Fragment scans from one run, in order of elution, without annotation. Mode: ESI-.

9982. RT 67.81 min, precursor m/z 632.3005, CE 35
MZ | 179.1611 | 210.1618 | 254.0441 | 272.1127 | 306.2745 | 359.2733 | 585.9703 | 595.5543 | 609.7391 | 614.2355
Intensity | 3 | 2 | 24 | 100 | 2 | 30 | 2 | 2 | 1 | 3

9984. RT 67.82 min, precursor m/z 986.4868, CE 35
MZ | 287.8960 | 306.0905 | 307.1361 | 308.2189 | 682.3738 | 880.8060 | 897.8009 | 926.5189 | 938.4722 | 970.2058
Intensity | 4 | 100 | 30 | 64 | 5 | 3 | 11 | 36 | 4 | 40

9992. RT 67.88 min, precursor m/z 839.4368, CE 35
MZ | 249.1895 | 253.0898 | 266.2780 | 284.2522 | 484.4163 | 502.3011 | 520.2610 | 607.2705 | 730.9129 | 752.2106
Intensity | 9 | 16 | 16 | 71 | 6 | 100 | 48 | 19 | 6 | 32

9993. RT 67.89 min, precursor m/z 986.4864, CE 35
MZ | 306.0642 | 307.2027 | 308.0699 | 647.7378 | 881.0775 | 926.5662 | 944.5701 | 959.4109 | 960.2324 | 970.2469
Intensity | 100 | 52 | 64 | 3 | 4 | 30 | 10 | 6 | 9 | 45

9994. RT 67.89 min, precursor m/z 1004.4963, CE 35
MZ | 288.2201 | 306.2301 | 683.4174 | 798.3945 | 831.3622 | 832.9559 | 883.4233 | 886.2531 | 957.6581 | 988.3063
Intensity | 62 | 49 | 44 | 31 | 80 | 28 | 100 | 45 | 49 | 87

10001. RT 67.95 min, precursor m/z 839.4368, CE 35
MZ | 249.3143 | 253.1468 | 266.1607 | 284.2242 | 502.2213 | 520.1833 | 607.3629 | 731.0742 | 752.2993 | 795.1754
Intensity | 13 | 12 | 20 | 100 | 91 | 37 | 19 | 12 | 39 | 8

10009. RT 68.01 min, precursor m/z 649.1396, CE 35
MZ | 487.5597 | 553.9088 | 569.0960 | 578.1510 | 587.2662 | 604.0290 | 606.1918 | 629.9601 | 632.3698 | 633.1205
Intensity | 3 | 2 | 2 | 2 | 3 | 12 | 100 | 3 | 3 | 2

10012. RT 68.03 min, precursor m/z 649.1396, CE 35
MZ | 343.2955 | 471.3791 | 475.5266 | 486.3982 | 604.5720 | 605.5087 | 607.2598 | 620.5423 | 631.3137 | 632.2335
Intensity | 6 | 17 | 6 | 7 | 6 | 6 | 100 | 6 | 15 | 6

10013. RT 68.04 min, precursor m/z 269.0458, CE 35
MZ | 149.0466 | 151.0277 | 181.0021 | 182.9912 | 196.8681 | 201.1168 | 224.9930 | 226.0823 | 227.1349 | 251.2091
Intensity | 28 | 11 | 10 | 16 | 7 | 22 | 100 | 8 | 17 | 14

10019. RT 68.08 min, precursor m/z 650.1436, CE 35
MZ | 463.4111 | 496.3098 | 516.1656 | 526.3911 | 573.1351 | 578.5419 | 604.5536 | 605.5829 | 606.3263 | 631.2039
Intensity | 3 | 3 | 3 | 3 | 3 | 4 | 3 | 15 | 100 | 3

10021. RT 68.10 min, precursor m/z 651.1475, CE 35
MZ | 315.2260 | 516.9604 | 564.1735 | 571.5042 | 591.2193 | 605.0574 | 607.2034 | 609.2648 | 628.8939 | 630.4040
Intensity | 10 | 4 | 4 | 5 | 5 | 19 | 100 | 5 | 6 | 8

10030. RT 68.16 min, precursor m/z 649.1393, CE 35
MZ | 254.1670 | 315.2534 | 385.2292 | 471.4349 | 473.2430 | 604.3992 | 605.2302 | 607.1711 | 630.3002 | 635.9854
Intensity | 24 | 38 | 24 | 100 | 19 | 67 | 18 | 38 | 22 | 17

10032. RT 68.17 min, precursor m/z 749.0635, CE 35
MZ | 450.8977 | 577.3753 | 650.5702 | 658.9515 | 663.1688 | 702.9324 | 703.7637 | 704.7447 | 712.5079 | 730.3583
Intensity | 9 | 11 | 12 | 15 | 20 | 100 | 20 | 7 | 8 | 12

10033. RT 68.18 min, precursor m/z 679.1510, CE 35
MZ | 269.1631 | 551.9792 | 565.4382 | 581.4370 | 590.2031 | 593.2358 | 619.4561 | 630.9274 | 635.2280 | 661.0730
Intensity | 1 | 2 | 2 | 2 | 2 | 2 | 2 | 2 | 100 | 5

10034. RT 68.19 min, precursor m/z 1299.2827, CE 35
MZ | 477.2065 | 525.5964 | 626.0492 | 978.1891 | 1120.3240 | 1233.4397 | 1254.3982 | 1280.8909 | 1282.1021
Intensity | 55 | 25 | 50 | 39 | 54 | 16 | 46 | 100 | 31

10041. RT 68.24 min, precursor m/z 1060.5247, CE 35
MZ | 306.1090 | 374.1486 | 751.3086 | 931.4716 | 980.5579 | 998.3721 | 1014.0646 | 1024.3171 | 1038.3014 | 1042.2986
Intensity | 42 | 18 | 15 | 20 | 32 | 69 | 15 | 39 | 13 | 100

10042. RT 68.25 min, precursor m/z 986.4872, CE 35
MZ | 306.2924 | 314.2506 | 707.2158 | 754.3878 | 820.6796 | 899.6853 | 924.3860 | 942.5281 | 952.4915 | 968.8845
Intensity | 100 | 6 | 7 | 4 | 4 | 5 | 5 | 7 | 4 | 4

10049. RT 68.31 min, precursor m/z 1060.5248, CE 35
MZ | 306.1070 | 725.2828 | 931.5317 | 972.9227 | 998.4640 | 1006.5117 | 1013.7130 | 1014.6799 | 1024.4254 | 1042.3535
Intensity | 77 | 9 | 9 | 17 | 66 | 12 | 32 | 9 | 48 | 100

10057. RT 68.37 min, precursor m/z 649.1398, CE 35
MZ | 570.0634 | 589.4323 | 602.9234 | 605.2703 | 607.2559 | 612.6318 | 631.2862
Intensity | 2 | 3 | 1 | 100 | 1 | 1 | 2

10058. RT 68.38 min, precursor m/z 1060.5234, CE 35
MZ | 306.1849 | 374.0511 | 751.4371 | 993.9362 | 998.4197 | 1006.5878 | 1013.9072 | 1014.8950 | 1024.4375 | 1042.3633
Intensity | 61 | 9 | 6 | 6 | 43 | 8 | 21 | 7 | 31 | 100

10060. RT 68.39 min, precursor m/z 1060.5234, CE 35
MZ | 306.1301 | 932.4716 | 973.1248 | 998.7922 | 999.5286 | 1001.6476 | 1007.6118 | 1014.5719 | 1025.2120 | 1043.3230
Intensity | 87 | 46 | 21 | 20 | 57 | 16 | 24 | 16 | 73 | 100

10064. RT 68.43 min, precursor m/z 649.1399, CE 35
MZ | 605.1691
Intensity | 100

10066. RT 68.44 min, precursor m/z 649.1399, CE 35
MZ | 369.2830 | 479.1222 | 486.1617 | 524.3355 | 588.2381 | 603.3511 | 605.1592 | 606.2460 | 624.4255 | 631.4576
Intensity | 3 | 4 | 5 | 5 | 6 | 8 | 15 | 100 | 5 | 5

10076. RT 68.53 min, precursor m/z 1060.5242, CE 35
MZ | 306.1226 | 307.0921 | 334.1476 | 973.4705 | 980.7349 | 999.4240 | 1014.6133 | 1015.6174 | 1025.5720 | 1043.4249
Intensity | 100 | 26 | 12 | 10 | 9 | 48 | 32 | 32 | 34 | 53

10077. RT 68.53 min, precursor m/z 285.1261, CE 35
MZ | 150.8790 | 213.0487 | 217.1385 | 223.1817 | 227.0406 | 229.9664 | 239.1652 | 257.1875 | 267.1653 | 269.0518
Intensity | 4 | 7 | 4 | 5 | 5 | 4 | 5 | 14 | 100 | 98

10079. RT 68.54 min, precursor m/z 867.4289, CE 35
MZ | 268.2444 | 486.4894 | 504.3148 | 617.3165 | 736.3583 | 762.0778 | 780.3769 | 806.2979 | 823.2462 | 849.2190
Intensity | 11 | 7 | 18 | 8 | 29 | 9 | 100 | 15 | 17 | 8

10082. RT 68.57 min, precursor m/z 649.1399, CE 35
MZ | 431.2443 | 435.9563 | 528.5792 | 562.2853 | 565.2375 | 603.4639 | 604.3104 | 606.0941 | 627.6247 | 640.3866
Intensity | 2 | 2 | 3 | 3 | 3 | 6 | 8 | 100 | 4 | 2

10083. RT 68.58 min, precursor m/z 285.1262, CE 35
MZ | 222.9456 | 225.2310 | 239.2812 | 241.2062 | 249.2197 | 257.1982 | 265.2079 | 267.1874 | 268.9542 | 270.0612
Intensity | 10 | 6 | 6 | 42 | 11 | 8 | 5 | 94 | 100 | 6

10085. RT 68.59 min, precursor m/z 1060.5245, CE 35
MZ | 306.0352 | 307.2769 | 374.2955 | 689.9353 | 786.9910 | 971.0826 | 981.5492 | 999.3560 | 1015.4448 | 1043.4504
Intensity | 64 | 13 | 13 | 10 | 13 | 11 | 46 | 34 | 29 | 100

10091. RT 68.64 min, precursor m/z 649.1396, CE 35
MZ | 473.7316 | 544.6077 | 556.2040 | 581.9263 | 604.1614 | 605.2469 | 606.1792 | 614.6569 | 630.1579 | 631.5102
Intensity | 3 | 2 | 2 | 2 | 15 | 6 | 100 | 2 | 3 | 11

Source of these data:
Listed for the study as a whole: Petroselinum crispum, blank sample
Mass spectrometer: LTQ-FT (Thermo Fisher Scientific)
This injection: tissue: shoot; cultivar: Paramount; organism: Petroselinum crispum; treatment: greenhouse grown
Data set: LC-MS analysis of parsley
Accession: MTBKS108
